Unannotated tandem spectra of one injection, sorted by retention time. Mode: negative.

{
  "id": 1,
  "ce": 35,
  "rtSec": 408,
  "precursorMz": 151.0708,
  "msms": [[151.070, 34], [133.060, 2], [106.077, 90], [88.067, 100], [86.051, 34]]
}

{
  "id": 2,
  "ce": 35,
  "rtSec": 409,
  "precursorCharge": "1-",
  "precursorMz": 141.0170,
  "msms": [[115.030, 12], [60.017, 100], [59.014, 100]]
}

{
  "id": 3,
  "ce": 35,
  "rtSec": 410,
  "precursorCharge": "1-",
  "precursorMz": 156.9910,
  "msms": [[96.976, 3], [75.008, 2], [59.014, 100]]
}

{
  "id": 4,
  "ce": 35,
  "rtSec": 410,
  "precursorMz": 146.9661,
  "msms": [[61.988, 100]]
}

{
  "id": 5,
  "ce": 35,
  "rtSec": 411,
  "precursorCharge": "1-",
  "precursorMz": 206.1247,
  "msms": [[124.122, 100], [59.014, 2]]
}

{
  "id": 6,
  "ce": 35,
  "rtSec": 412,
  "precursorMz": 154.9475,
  "msms": [[154.947, 21], [76.970, 2], [59.014, 100]]
}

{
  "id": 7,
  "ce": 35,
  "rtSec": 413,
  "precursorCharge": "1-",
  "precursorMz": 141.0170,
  "msms": [[59.013, 100]]
}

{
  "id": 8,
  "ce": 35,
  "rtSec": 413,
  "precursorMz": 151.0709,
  "msms": [[151.070, 36], [133.060, 3], [106.077, 96], [88.067, 100], [86.051, 35]]
}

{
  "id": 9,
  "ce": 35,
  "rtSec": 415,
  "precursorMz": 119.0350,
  "msms": [[59.013, 100]]
}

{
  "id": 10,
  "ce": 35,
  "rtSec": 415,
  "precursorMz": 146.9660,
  "msms": [[61.988, 100]]
}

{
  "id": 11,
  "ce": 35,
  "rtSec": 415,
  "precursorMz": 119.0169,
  "msms": [[59.014, 100]]
}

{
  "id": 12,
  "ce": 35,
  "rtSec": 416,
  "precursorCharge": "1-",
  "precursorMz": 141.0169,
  "msms": [[60.017, 100], [59.014, 90]]
}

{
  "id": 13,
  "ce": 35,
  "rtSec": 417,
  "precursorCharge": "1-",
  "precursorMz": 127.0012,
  "msms": [[59.014, 100]]
}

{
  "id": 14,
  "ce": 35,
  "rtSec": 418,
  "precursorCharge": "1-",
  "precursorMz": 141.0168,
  "msms": [[89.014, 3], [61.018, 100], [60.017, 11], [59.014, 95]]
}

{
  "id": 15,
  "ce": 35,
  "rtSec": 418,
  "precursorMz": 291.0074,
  "msms": [[141.016, 45], [127.001, 100], [59.014, 97]]
}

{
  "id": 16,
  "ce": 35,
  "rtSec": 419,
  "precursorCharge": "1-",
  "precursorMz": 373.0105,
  "msms": [[223.020, 2], [209.004, 5], [141.017, 74], [127.001, 100]]
}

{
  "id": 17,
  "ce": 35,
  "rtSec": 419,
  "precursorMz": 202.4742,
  "msms": [[121.044, 100], [121.029, 80], [77.054, 69], [73.957, 22], [73.955, 18], [69.074, 18], [59.014, 43], [54.066, 19], [53.048, 21]]
}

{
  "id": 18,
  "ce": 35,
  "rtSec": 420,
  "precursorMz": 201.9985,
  "msms": [[184.010, 100], [124.888, 85], [123.067, 80], [52.903, 75]]
}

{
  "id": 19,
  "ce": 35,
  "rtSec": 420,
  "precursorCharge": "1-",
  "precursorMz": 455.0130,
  "msms": [[305.022, 2], [291.007, 8], [223.019, 8], [209.004, 12], [141.017, 100], [127.001, 97]]
}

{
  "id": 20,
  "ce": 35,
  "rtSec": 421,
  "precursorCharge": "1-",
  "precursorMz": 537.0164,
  "msms": [[373.010, 4], [305.022, 10], [291.007, 21], [223.019, 13], [209.004, 15], [141.017, 100], [127.001, 77]]
}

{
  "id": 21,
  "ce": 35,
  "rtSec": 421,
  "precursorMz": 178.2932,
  "msms": [[178.297, 4], [154.947, 2], [118.204, 2], [108.245, 2], [88.426, 2], [61.294, 2], [59.014, 100], [50.715, 5]]
}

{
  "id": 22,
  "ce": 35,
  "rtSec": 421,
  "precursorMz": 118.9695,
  "msms": [[59.014, 100]]
}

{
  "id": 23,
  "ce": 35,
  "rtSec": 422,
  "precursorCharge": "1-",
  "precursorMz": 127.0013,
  "msms": [[59.014, 100]]
}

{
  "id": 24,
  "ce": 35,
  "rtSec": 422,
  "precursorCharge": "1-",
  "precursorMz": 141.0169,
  "msms": [[59.014, 100]]
}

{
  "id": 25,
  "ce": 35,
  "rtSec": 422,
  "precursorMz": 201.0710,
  "msms": [[190.785, 12], [175.973, 11], [168.954, 10], [157.144, 12], [119.017, 95], [118.969, 100], [118.057, 12], [117.858, 11], [98.128, 10], [94.870, 12], [76.970, 21], [59.014, 100]]
}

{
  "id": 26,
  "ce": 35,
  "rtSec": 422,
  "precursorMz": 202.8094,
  "msms": [[193.914, 25], [171.177, 26], [121.044, 76], [121.029, 87], [77.054, 58], [59.014, 100], [56.920, 26], [52.919, 29]]
}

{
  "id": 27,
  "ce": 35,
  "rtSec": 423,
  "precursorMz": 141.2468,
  "msms": [[59.014, 100]]
}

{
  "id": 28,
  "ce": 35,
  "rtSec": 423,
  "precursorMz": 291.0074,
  "msms": [[141.016, 48], [127.001, 100], [59.013, 98]]
}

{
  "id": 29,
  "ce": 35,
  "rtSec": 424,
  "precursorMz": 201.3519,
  "msms": [[119.017, 100], [118.969, 60], [90.078, 10], [76.970, 21], [68.965, 11], [67.040, 11], [59.014, 86]]
}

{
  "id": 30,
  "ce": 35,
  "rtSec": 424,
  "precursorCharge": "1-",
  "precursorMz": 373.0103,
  "msms": [[209.004, 6], [141.016, 72], [127.001, 100]]
}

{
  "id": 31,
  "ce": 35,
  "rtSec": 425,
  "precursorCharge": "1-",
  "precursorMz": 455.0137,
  "msms": [[305.022, 3], [291.007, 8], [223.019, 7], [209.004, 11], [141.016, 99], [127.001, 100]]
}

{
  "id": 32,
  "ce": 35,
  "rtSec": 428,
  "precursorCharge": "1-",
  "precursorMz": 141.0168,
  "msms": [[59.014, 100]]
}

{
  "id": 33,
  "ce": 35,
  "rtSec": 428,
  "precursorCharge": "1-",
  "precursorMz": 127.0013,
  "msms": [[83.050, 3], [59.014, 100]]
}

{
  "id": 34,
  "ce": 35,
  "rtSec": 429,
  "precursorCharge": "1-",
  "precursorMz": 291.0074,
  "msms": [[271.216, 4], [259.248, 4], [177.912, 4], [141.016, 52], [136.015, 4], [127.001, 89], [104.924, 3], [97.065, 3], [59.014, 100]]
}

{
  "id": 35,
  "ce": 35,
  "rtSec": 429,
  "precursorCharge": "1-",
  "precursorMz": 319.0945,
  "msms": [[237.091, 100], [79.957, 11]]
}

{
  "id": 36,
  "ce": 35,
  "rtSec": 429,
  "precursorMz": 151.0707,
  "msms": [[151.070, 32], [136.016, 4], [108.045, 2], [107.050, 4], [106.077, 94], [88.067, 100], [86.051, 40], [80.067, 2], [72.036, 2], [59.014, 6]]
}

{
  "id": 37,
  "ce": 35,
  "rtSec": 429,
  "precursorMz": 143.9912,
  "msms": [[61.988, 100]]
}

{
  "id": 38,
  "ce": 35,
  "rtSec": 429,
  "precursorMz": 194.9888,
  "msms": [[176.929, 16], [112.985, 69], [101.002, 31], [68.995, 100], [59.013, 27]]
}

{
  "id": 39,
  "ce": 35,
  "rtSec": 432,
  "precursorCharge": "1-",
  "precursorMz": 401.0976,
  "msms": [[319.094, 15], [237.091, 100], [79.957, 3]]
}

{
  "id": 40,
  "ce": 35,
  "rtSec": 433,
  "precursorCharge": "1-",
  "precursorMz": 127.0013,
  "msms": [[83.050, 3], [59.014, 100]]
}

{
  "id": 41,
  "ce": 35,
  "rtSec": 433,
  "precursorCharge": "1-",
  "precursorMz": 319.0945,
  "msms": [[237.091, 100], [79.957, 10]]
}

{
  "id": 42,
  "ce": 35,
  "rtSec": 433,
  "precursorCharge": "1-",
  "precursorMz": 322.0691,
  "msms": [[322.069, 13], [240.090, 2], [237.091, 100], [79.957, 12], [61.988, 23]]
}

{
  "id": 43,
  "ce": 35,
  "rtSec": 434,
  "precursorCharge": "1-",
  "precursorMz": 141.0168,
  "msms": [[59.014, 100]]
}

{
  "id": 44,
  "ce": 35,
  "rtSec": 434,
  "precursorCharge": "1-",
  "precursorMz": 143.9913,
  "msms": [[61.988, 100]]
}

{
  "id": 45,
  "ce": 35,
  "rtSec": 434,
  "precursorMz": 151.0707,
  "msms": [[151.071, 33], [133.060, 2], [106.077, 91], [88.067, 100], [86.051, 35]]
}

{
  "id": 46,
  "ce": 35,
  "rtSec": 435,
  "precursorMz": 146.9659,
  "msms": [[61.988, 100], [59.013, 2]]
}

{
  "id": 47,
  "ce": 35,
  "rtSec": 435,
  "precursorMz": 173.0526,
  "msms": [[173.052, 7], [154.947, 100], [146.070, 3], [94.980, 2], [76.970, 8]]
}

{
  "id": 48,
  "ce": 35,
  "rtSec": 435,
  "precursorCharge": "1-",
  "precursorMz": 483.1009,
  "msms": [[319.094, 27], [237.091, 100]]
}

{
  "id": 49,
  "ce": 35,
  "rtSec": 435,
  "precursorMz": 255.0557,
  "msms": [[194.939, 6], [176.929, 10], [173.052, 89], [172.957, 34], [154.947, 100], [146.070, 11], [106.077, 4]]
}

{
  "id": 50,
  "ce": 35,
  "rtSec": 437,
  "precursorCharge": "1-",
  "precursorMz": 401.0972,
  "msms": [[319.094, 16], [237.091, 100], [79.957, 2]]
}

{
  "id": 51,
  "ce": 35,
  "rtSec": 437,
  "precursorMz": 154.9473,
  "msms": [[154.947, 15], [76.970, 2], [59.014, 100]]
}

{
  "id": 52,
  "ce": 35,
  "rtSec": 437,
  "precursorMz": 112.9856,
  "msms": [[112.985, 3], [68.995, 100]]
}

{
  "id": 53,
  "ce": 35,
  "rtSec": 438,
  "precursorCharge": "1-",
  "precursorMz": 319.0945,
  "msms": [[237.091, 100], [79.957, 11]]
}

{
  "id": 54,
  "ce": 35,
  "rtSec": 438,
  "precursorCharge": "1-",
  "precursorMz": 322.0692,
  "msms": [[322.069, 16], [237.091, 100], [79.957, 13], [61.988, 23]]
}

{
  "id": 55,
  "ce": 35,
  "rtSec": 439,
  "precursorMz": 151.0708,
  "msms": [[151.070, 38], [136.016, 3], [109.041, 3], [107.050, 2], [106.077, 93], [92.980, 3], [88.067, 100], [86.051, 33], [59.013, 5]]
}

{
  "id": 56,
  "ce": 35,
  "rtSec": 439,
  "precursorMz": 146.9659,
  "msms": [[61.988, 100]]
}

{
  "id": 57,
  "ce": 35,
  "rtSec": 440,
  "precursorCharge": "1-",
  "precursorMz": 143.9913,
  "msms": [[61.988, 100]]
}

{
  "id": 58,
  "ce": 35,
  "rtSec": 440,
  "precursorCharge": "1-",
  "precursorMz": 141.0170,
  "msms": [[59.014, 100]]
}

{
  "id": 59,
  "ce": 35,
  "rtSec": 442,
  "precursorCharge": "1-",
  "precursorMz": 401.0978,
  "msms": [[319.094, 14], [237.091, 100], [79.957, 3]]
}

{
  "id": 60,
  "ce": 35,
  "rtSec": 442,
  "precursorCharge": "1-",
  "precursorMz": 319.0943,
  "msms": [[237.091, 100], [79.957, 11]]
}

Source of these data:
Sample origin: Homo sapiens
Instrument: Thermo Orbitrap Fusion Lumos Tribrid
Run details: method: HILIC negative mode; material: pre-infusion CD19 CAR-T cells; clinical group: leukemia; outcome: Short term responders; sample source: CAR-T cells
Project: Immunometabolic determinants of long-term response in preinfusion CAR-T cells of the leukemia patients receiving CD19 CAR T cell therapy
